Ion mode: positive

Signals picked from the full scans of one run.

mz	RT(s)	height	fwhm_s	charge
186.958	1125	3.8e1	15	-
275.891	1125	8.2e0	2	-
291.874	1125	5.8e0	3	-
408.786	1126	1.8e1	8	-
310.857	1126	4.1e0	4	-
276.900	1127	6.1e0	4	-
158.008	1127	7.1e0	5	-
275.896	1127	5.1e0	5	-
165.985	1127	3.0e0	5	-
163.944	1128	1.9e1	4	-
102.007	1128	3.0e0	4	-
116.942	1128	3.0e0	4	-
453.791	1129	1.1e1	4	-
156.964	1129	9.1e0	10	-
161.973	1129	6.1e0	3	-
117.938	1131	3.4e1	29	-
217.850	1131	4.1e0	5	-
512.828	1132	8.1e0	4	-
108.960	1132	3.0e0	7	-
271.879	1132	3.0e0	5	-
106.994	1133	5.1e0	3	-
101.969	1134	7.1e0	4	-
263.872	1134	1.8e1	8	-
117.934	1135	3.2e1	6	-
135.949	1135	2.8e1	6	-
156.966	1135	1.3e1	3	-
184.982	1135	1.2e1	5	-
235.873	1135	8.1e0	6	-
116.945	1135	6.1e0	4	-
258.884	1135	2.5e1	4	-
408.800	1136	1.6e1	5	-
102.091	1136	4.1e0	3	-
140.964	1137	7.2e0	5	-
290.905	1138	3.0e0	2	-
100.932	1138	1.3e1	4	-
195.915	1140	1.1e1	6	-
184.982	1141	9.3e0	4	-
156.959	1141	9.1e0	2	-
116.958	1141	6.1e0	3	-
131.934	1141	4.1e0	4	-
186.956	1142	3.0e1	2	-
163.944	1142	2.3e1	6	1
149.946	1143	1.4e1	4	-
108.968	1143	3.0e0	6	-
136.955	1144	5.6e0	4	-
117.937	1145	3.5e1	20	-
101.973	1145	6.1e0	3	-
135.947	1146	2.9e1	9	-
363.774	1146	5.1e0	3	-
112.973	1147	4.1e0	4	-
163.944	1148	1.8e1	6	-
105.935	1148	1.0e1	2	-
146.938	1148	1.9e1	14	-
149.966	1148	8.1e0	4	-
114.972	1149	1.3e1	2	-
453.796	1149	1.2e1	6	-
391.287	1150	3.0e0	5	-
158.007	1150	5.1e0	5	-
114.074	1151	4.1e0	3	-
186.955	1151	3.2e1	7	-
159.967	1151	1.8e1	4	-
107.949	1151	1.7e1	12	-
135.948	1152	3.4e1	10	-
143.961	1152	3.3e1	10	-
186.960	1152	2.9e1	9	-
107.953	1152	2.1e1	6	-
101.967	1152	3.0e0	7	-
246.854	1152	5.1e0	3	-
100.934	1153	8.1e0	6	-
154.968	1153	7.1e0	9	-
163.937	1154	1.6e1	5	-
107.954	1156	1.7e1	4	-
263.876	1157	1.5e1	4	-
111.968	1157	4.8e0	6	-
117.937	1157	3.7e1	8	-
116.950	1157	3.0e0	4	-
235.874	1158	4.1e0	4	-
146.937	1158	1.7e1	6	-
124.958	1158	6.1e0	3	-
116.945	1158	5.1e0	6	-
129.957	1158	5.1e0	6	-
193.926	1158	5.1e0	4	-
287.896	1158	3.0e0	3	-
142.968	1161	2.2e1	4	-
151.951	1161	4.1e0	4	-
143.961	1162	2.8e1	7	-
157.971	1162	3.0e0	4	-
513.821	1162	3.0e0	4	-
114.965	1163	1.3e1	5	-
235.880	1163	6.1e0	6	-
146.936	1164	1.6e1	5	-
141.000	1164	4.1e0	4	-
105.931	1164	3.0e0	6	-
163.943	1165	2.2e1	7	-
115.961	1165	4.7e0	4	-
154.966	1166	5.1e0	3	-
